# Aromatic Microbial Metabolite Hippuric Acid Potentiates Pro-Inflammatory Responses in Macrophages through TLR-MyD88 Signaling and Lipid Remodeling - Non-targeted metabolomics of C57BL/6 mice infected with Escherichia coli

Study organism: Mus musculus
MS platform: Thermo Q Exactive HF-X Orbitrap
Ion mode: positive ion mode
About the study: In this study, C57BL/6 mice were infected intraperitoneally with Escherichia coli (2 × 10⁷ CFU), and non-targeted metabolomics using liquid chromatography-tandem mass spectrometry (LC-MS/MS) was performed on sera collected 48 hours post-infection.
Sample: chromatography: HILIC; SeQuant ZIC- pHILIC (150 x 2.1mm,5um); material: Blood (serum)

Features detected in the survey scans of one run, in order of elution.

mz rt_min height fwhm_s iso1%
222.1129 2.01 4.3e5 16 -
244.1185 2.01 4.1e5 10 -
101.0713 2.01 3.3e5 10 -
261.1604 2.01 2.9e5 5 -
132.0660 2.01 2.5e5 11 -
176.0923 2.01 2.4e5 14 -
97.0764 2.01 1.9e5 20 -
128.0822 2.01 1.9e5 8 -
172.1104 2.01 1.8e5 9 -
252.1601 2.01 1.7e5 8 -
122.0816 2.02 4.4e6 14 5
224.1287 2.02 3.4e6 18 14
194.1181 2.02 2.9e6 14 -
59.0607 2.02 1.9e6 134 -
53.0231 2.02 1.3e6 15 -
53.0235 2.02 1.0e6 16 -
112.0873 2.02 9.1e5 16 -
146.9808 2.02 7.2e5 27 -
239.1066 2.02 5.9e5 9 -
193.0954 2.02 5.9e5 12 -
176.9718 2.02 5.4e5 7 -
168.0694 2.02 4.4e5 10 -
154.0729 2.02 4.1e5 10 -
213.0927 2.02 3.8e5 14 -
125.1077 2.02 3.8e5 16 -
155.1296 2.02 3.6e5 11 -
129.0662 2.02 3.5e5 5 -
87.0556 2.02 3.1e5 20 -
382.2014 2.02 3.1e5 8 -
72.0810 2.02 2.4e5 27 -
100.0396 2.02 2.0e5 14 -
189.1239 2.02 1.8e5 9 -
53.2740 2.02 1.1e5 5 -
61.0400 2.04 2.9e6 11 -
86.0603 2.04 2.5e6 33 -
315.1590 2.04 1.7e6 11 17
213.0954 2.04 8.3e5 11 -
111.0669 2.04 7.1e5 18 -
445.1657 2.04 4.7e5 17 -
102.0666 2.04 4.5e5 24 -
156.9911 2.04 2.9e5 14 -
99.0556 2.04 2.9e5 27 -
148.0973 2.04 2.9e5 17 -
120.0659 2.04 2.7e5 15 -
114.0666 2.04 2.3e5 19 -
210.1342 2.04 2.3e5 21 -
297.1484 2.04 2.1e5 11 -
117.0662 2.04 1.2e5 6 -
212.0898 2.06 1.1e6 12 -
423.1836 2.06 6.7e5 20 -
212.1203 2.06 3.3e5 12 -
212.0779 2.06 2.2e5 9 -
212.1085 2.06 1.5e5 12 -
212.0849 2.08 2.1e5 9 -
332.3318 2.08 1.8e5 25 -
104.0795 2.08 1.7e5 16 -
217.1804 2.08 1.4e5 26 -
182.1909 2.08 1.2e5 32 -
234.0776 2.10 4.9e6 26 7
212.0883 2.10 4.1e5 17 -
216.0670 2.10 2.7e5 23 -
212.1057 2.10 2.7e5 15 -
85.0512 2.10 1.7e5 19 -
113.0349 2.10 1.4e5 11 -
250.0515 2.14 6.4e5 19 -
378.2664 2.14 1.4e5 16 -
125.1006 2.16 1.3e5 24 -
64.0161 2.17 3.6e5 52 -
131.1628 2.17 1.9e5 54 -
265.1966 2.17 1.5e5 22 -
304.3005 2.17 1.3e5 24 -
151.1486 2.17 1.2e5 24 -
306.1917 2.17 1.1e5 12 -
371.1019 2.19 1.6e5 37 -
336.2023 2.21 1.2e5 19 -
396.9167 2.23 1.7e5 32 -
192.1600 2.29 5.1e6 8 -
220.1185 2.29 1.3e5 30 -
137.0253 2.29 1.2e5 26 -
97.1015 2.29 1.1e5 15 -
227.1647 2.31 1.2e5 6 -
292.1759 2.31 1.2e5 10 -
146.1180 2.31 1.1e5 17 -
255.2324 2.31 1.0e5 17 -
114.0940 2.32 1.4e5 14 -
301.2021 2.32 1.2e5 17 -
297.2431 2.32 1.1e5 16 -
283.2637 2.32 1.1e5 17 -
207.1386 2.32 1.1e5 14 -
198.1130 2.32 1.0e5 15 -
195.1233 2.34 5.4e6 15 -
118.0866 2.34 5.0e6 5 -
163.0394 2.34 1.4e5 27 -
112.0760 2.36 1.2e5 7 -
263.2376 2.36 1.0e5 7 -
244.1868 2.36 1.0e5 8 -
391.9612 2.38 1.7e5 41 -
350.2075 2.38 1.3e5 15 -
225.1127 2.40 1.5e5 39 -
193.1391 2.42 1.5e5 18 -
244.2277 2.42 1.1e5 25 -
156.1024 2.44 1.3e5 30 -
251.0006 2.44 1.1e5 14 -
127.0757 2.46 5.4e5 7 -
181.1592 2.46 1.2e5 27 -
276.1811 2.46 1.1e5 11 -
79.3849 2.46 1.1e5 28 -
176.1286 2.46 1.1e5 17 -
297.0831 2.47 1.3e5 33 -
69.0702 2.49 1.4e5 16 -
175.1123 2.49 1.2e5 10 -
166.1079 2.49 1.1e5 16 -
279.2324 2.51 1.5e5 35 -
730.4649 2.51 1.3e5 23 -
420.2770 2.51 1.2e5 9 -
281.2480 2.51 1.2e5 23 -
191.0537 2.51 1.2e5 23 -
129.0550 2.51 1.1e5 17 -
114.0939 2.53 1.7e5 6 -
299.2586 2.53 1.5e5 107 -
187.1334 2.53 1.4e5 32 -
247.2103 2.55 3.0e5 26 -
295.2274 2.55 1.3e5 29 -
217.1076 2.57 5.1e6 30 -
181.0265 2.57 4.7e6 22 -
221.1704 2.57 3.0e6 29 27
127.0757 2.57 5.7e5 16 -
696.4357 2.57 1.5e5 38 -
292.1760 2.57 1.3e5 15 -
327.0786 2.57 1.3e5 30 -
200.1731 2.57 1.3e5 10 -
272.1861 2.59 1.5e6 22 15
277.1998 2.59 1.3e5 32 -
332.1498 2.59 1.3e5 37 -
242.1586 2.59 1.3e5 15 -
225.1855 2.59 1.2e5 33 -
271.1547 2.59 1.2e5 19 -
246.2069 2.61 2.3e6 27 -
124.0854 2.61 6.6e5 5 -
151.1006 2.61 1.0e5 9 -
441.3331 2.62 2.2e5 23 -
147.1020 2.62 1.6e5 45 -
389.5888 2.62 1.4e5 15 -
108.0447 2.62 1.3e5 33 -
664.4583 2.64 1.6e5 45 -
199.0565 2.64 1.5e5 30 -
267.1596 2.64 1.5e5 5 -
110.1049 2.64 1.4e5 30 -
265.1804 2.64 1.3e5 9 -
167.1436 2.64 1.3e5 37 -
430.2444 2.64 1.3e5 19 -
104.1073 2.66 4.0e6 12 5
113.1638 2.66 1.5e5 9 -
680.4814 2.66 1.5e5 36 -
200.1287 2.66 1.4e5 12 -
265.1965 2.66 1.3e5 14 -
452.3225 2.66 1.3e5 15 -
88.1124 2.66 1.3e5 9 -
76.0759 2.66 1.2e5 14 -
247.2274 2.66 1.2e5 12 -
83.0606 2.68 1.7e6 45 -
344.2285 2.68 3.9e5 77 -
173.1653 2.68 3.3e5 157 -
262.1443 2.68 3.2e5 135 -
192.1388 2.68 2.2e5 218 -
258.1706 2.68 1.3e5 15 -
153.1012 2.68 1.2e5 7 -
327.2020 2.68 1.2e5 11 -
256.1661 2.70 6.3e5 116 -
131.1070 2.70 3.7e5 71 -
240.1527 2.70 2.2e5 77 -
388.2547 2.70 1.4e5 24 -
336.1810 2.70 1.2e5 11 -
144.1024 2.70 1.1e5 12 -
152.1285 2.72 5.1e6 90 -
149.1176 2.72 2.8e6 196 8
313.1762 2.72 6.9e5 277 -
248.2226 2.72 4.3e5 22 -
105.0702 2.72 3.1e5 61 -
498.8046 2.72 2.2e5 28 -
334.1865 2.72 1.7e5 7 -
110.0604 2.72 1.6e5 100 -
59.7840 2.72 1.4e5 18 -
131.1183 2.72 1.3e5 13 -
212.1497 2.74 2.6e6 34 9
172.1336 2.74 2.6e6 123 -
115.0869 2.74 1.9e6 9 -
166.1442 2.74 1.5e6 201 -
256.1759 2.74 1.2e6 135 -
143.0819 2.74 5.4e5 26 -
202.1719 2.74 3.4e5 11 -
98.0716 2.74 2.7e5 6 -
138.1129 2.74 1.9e5 27 -
192.1236 2.74 1.4e5 28 -
141.1278 2.74 1.3e5 9 -
133.0863 2.76 8.9e5 209 -
210.0799 2.76 8.1e5 4 -
94.0654 2.76 7.6e5 441 -
122.0968 2.76 7.2e5 22 -
261.1214 2.76 6.0e5 11 -
283.1756 2.76 5.2e5 225 -
147.0557 2.76 5.1e5 43 -
310.1783 2.76 4.5e5 6 -
306.1818 2.76 3.5e5 11 -
183.0786 2.76 2.0e5 103 -
343.2960 2.76 1.9e5 10 -
86.0967 2.76 1.8e5 16 -
117.1026 2.76 1.8e5 176 -
213.1854 2.76 1.7e5 210 -
555.3651 2.76 1.7e5 40 -
264.1599 2.76 1.5e5 31 -
191.1283 2.76 1.5e5 86 -
199.1334 2.76 1.4e5 63 -
185.0828 2.77 5.2e6 4 -
50.5446 2.77 4.4e6 3 -
196.0643 2.77 3.8e6 3 -
110.0506 2.77 2.5e6 4 8
239.1492 2.77 2.1e6 231 -
208.0681 2.77 2.1e6 4 -
203.1784 2.77 1.7e6 4 -
302.1967 2.77 1.7e6 51 18
101.0696 2.77 1.6e6 4 -
123.1171 2.77 1.4e6 9 -
84.0810 2.77 1.2e6 4 -
402.2129 2.77 1.1e6 4 -
228.1235 2.77 1.0e6 6 -
129.0645 2.77 1.0e6 4 -
193.1341 2.77 8.9e5 123 -
246.1876 2.77 8.6e5 6 -
173.1289 2.77 6.7e5 3 -
85.0650 2.77 5.7e5 7 -
50.7952 2.77 5.6e5 6 -
289.1494 2.77 5.3e5 6 -
226.1806 2.77 5.3e5 12 -
50.7956 2.77 4.1e5 6 -
128.1073 2.77 4.1e5 11 -
146.1179 2.77 4.1e5 7 -
442.2900 2.77 3.8e5 6 -
180.1023 2.77 3.6e5 8 -
125.0713 2.77 3.2e5 8 -
156.1024 2.77 3.2e5 8 -
113.0712 2.77 2.9e5 11 -
98.0967 2.77 2.8e5 21 -
166.0867 2.77 2.7e5 11 -
260.1287 2.77 2.7e5 17 -
106.0866 2.77 2.5e5 26 -
244.1913 2.77 2.5e5 46 -
610.1849 2.77 2.4e5 17 -
599.3914 2.77 2.3e5 28 -
176.0922 2.77 2.2e5 25 -
245.1911 2.77 2.0e5 9 -
193.1441 2.77 1.8e5 72 -
212.1650 2.77 1.7e5 13 -
538.1636 2.77 1.7e5 16 -
130.0615 2.77 1.6e5 69 -
318.1917 2.77 1.6e5 39 -
269.1753 2.77 1.6e5 18 -
282.2797 2.77 1.5e5 44 -
181.0977 2.77 1.5e5 33 -
204.0879 2.77 1.5e5 58 -
433.3319 2.77 1.4e5 224 -
152.0710 2.79 3.0e6 4 -
50.5444 2.79 2.9e6 8 -
168.0755 2.79 2.3e6 6 -
232.1184 2.79 1.7e6 7 -
188.1285 2.79 1.1e6 6 -
425.0167 2.79 9.1e5 4 -
139.0505 2.79 4.7e5 4 -
158.0816 2.79 4.4e5 25 -
142.1230 2.79 3.5e5 10 -
127.0869 2.79 3.4e5 15 -
198.1129 2.79 3.1e5 10 -
283.1660 2.79 2.6e5 18 -
220.1184 2.79 2.5e5 6 -
203.0189 2.79 2.4e5 4 -
225.1238 2.79 2.3e5 15 -
201.3475 2.79 2.3e5 4 -
106.0654 2.79 2.2e5 16 -
327.0787 2.79 1.9e5 26 -
244.1338 2.79 1.8e5 60 -
227.1647 2.79 1.6e5 45 -
191.1071 2.79 1.3e5 12 -
278.2483 2.79 1.2e5 8 -
243.1076 2.81 5.4e6 4 -
265.0894 2.81 1.2e6 4 -
548.2030 2.81 3.9e5 4 -
188.0922 2.83 1.6e6 7 -
177.0873 2.83 5.4e5 4 -
126.0665 2.83 4.6e5 7 -
85.0650 2.83 3.7e5 9 -
101.0712 2.83 2.7e5 33 -
305.2521 2.83 2.2e5 160 -
337.2601 2.85 2.6e5 10 -
213.0943 2.85 2.2e5 19 -
151.0758 2.85 1.4e5 29 -
144.1023 2.85 1.3e5 42 -
149.1329 2.85 1.3e5 59 -
172.0972 2.89 6.0e5 271 -
446.1204 2.89 1.3e5 10 -
194.0850 2.91 5.2e6 11 -
134.0815 2.91 3.5e5 8 -
270.2796 2.91 2.2e5 190 -
186.1856 2.92 1.2e5 9 -
182.0298 2.92 1.2e5 9 -
120.0658 2.92 1.1e5 12 -
515.4137 2.92 1.0e5 14 -
83.0606 2.94 1.5e6 26 -
366.1683 2.94 1.9e5 9 -
131.0859 2.94 1.2e5 61 -
127.0756 2.96 4.3e5 8 -
247.2273 2.96 1.1e5 16 -
196.1186 2.98 1.4e5 11 -
447.3479 2.98 1.3e5 9 -
218.1028 3.00 1.9e5 16 -
96.0810 3.00 1.0e5 8 -
313.9838 3.02 1.5e5 37 -
206.1028 3.02 1.3e5 20 -
129.0549 3.02 1.2e5 26 -
112.0509 3.06 1.4e5 18 -
82.0654 3.06 1.4e5 69 -
225.1490 3.06 1.3e5 9 -
113.0349 3.06 1.1e5 48 -
314.1798 3.06 1.1e5 6 -
110.1049 3.06 1.1e5 20 -
143.0707 3.07 1.4e5 45 -
122.0815 3.09 3.7e6 16 -
200.1731 3.09 1.3e5 43 -
611.1859 3.09 1.2e5 29 -
173.0813 3.11 1.5e6 46 -
105.0701 3.11 2.5e5 16 -
207.1748 3.11 1.6e5 304 -
98.0967 3.11 1.2e5 62 -
141.1139 3.13 4.6e6 9 -
124.0972 3.13 3.1e6 167 -
168.1387 3.13 1.3e5 92 -
244.2276 3.13 1.1e5 91 -
88.0396 3.13 1.1e5 15 -
164.0922 3.15 3.8e5 12 -
146.0816 3.15 1.9e5 16 -
129.0661 3.15 1.5e5 32 -
217.1803 3.15 1.4e5 32 -
135.0989 3.15 1.1e5 53 -
127.0757 3.17 4.4e5 16 -
355.1604 3.21 1.4e5 8 -
225.1853 3.21 1.3e5 211 -
100.0396 3.21 1.3e5 68 -
163.0394 3.21 1.1e5 23 -
337.1498 3.23 1.7e5 10 -
200.1286 3.23 1.2e5 85 -
212.1284 3.23 1.2e5 12 -
429.0896 3.23 1.1e5 9 -
118.1230 3.24 2.4e5 16 -
76.0759 3.24 1.2e5 6 -
165.1279 3.26 1.1e5 26 -
124.0761 3.38 1.0e5 6 -
122.0815 3.39 3.5e6 29 -
105.0700 3.39 1.8e5 12 -
159.1577 3.39 1.5e5 102 -
212.0989 3.41 8.8e5 5 -
167.1435 3.41 1.5e5 113 -
183.1749 3.41 1.3e5 28 -
101.0794 3.43 1.2e5 28 -
156.0520 3.45 2.9e5 85 -
236.2225 3.45 1.4e5 62 -
137.0462 3.47 1.3e5 80 -
83.0606 3.49 1.3e6 22 -
86.0967 3.49 1.2e5 31 -
76.0759 3.49 1.2e5 9 -
264.2538 3.53 1.1e5 96 -
150.1129 3.55 1.4e5 29 -
132.0659 3.55 1.1e5 23 -
124.0972 3.56 2.7e6 18 -
127.0757 3.56 3.9e5 76 -
138.0917 3.56 1.2e5 39 -
134.1179 3.58 1.8e5 22 -
251.2010 3.58 1.5e5 147 -
241.2167 3.58 1.1e5 66 -
112.0509 3.60 1.4e5 85 -
318.1551 3.60 1.1e5 15 -
371.1018 3.60 1.1e5 17 -
716.4758 3.62 1.0e5 7 -
83.0606 3.66 1.6e6 25 -
304.3004 3.66 1.3e5 45 -
265.1803 3.66 1.1e5 10 -
396.9166 3.68 1.5e5 49 -
104.0458 3.68 1.2e5 19 -
182.1908 3.68 1.1e5 53 -
388.2546 3.72 1.3e5 80 -
162.1129 3.73 6.4e5 20 -
105.0702 3.73 1.9e5 32 -
155.1434 3.73 1.2e5 34 -
318.1551 3.73 1.1e5 11 -
213.1013 3.75 1.6e5 9 -
297.2429 3.75 1.1e5 53 -
212.1014 3.77 4.0e5 48 -
343.2063 3.77 1.2e5 11 -
210.1705 3.81 1.2e5 19 -
247.2273 3.81 1.2e5 180 -
122.0815 3.85 3.2e6 5 -
61.0400 3.91 2.2e6 24 -
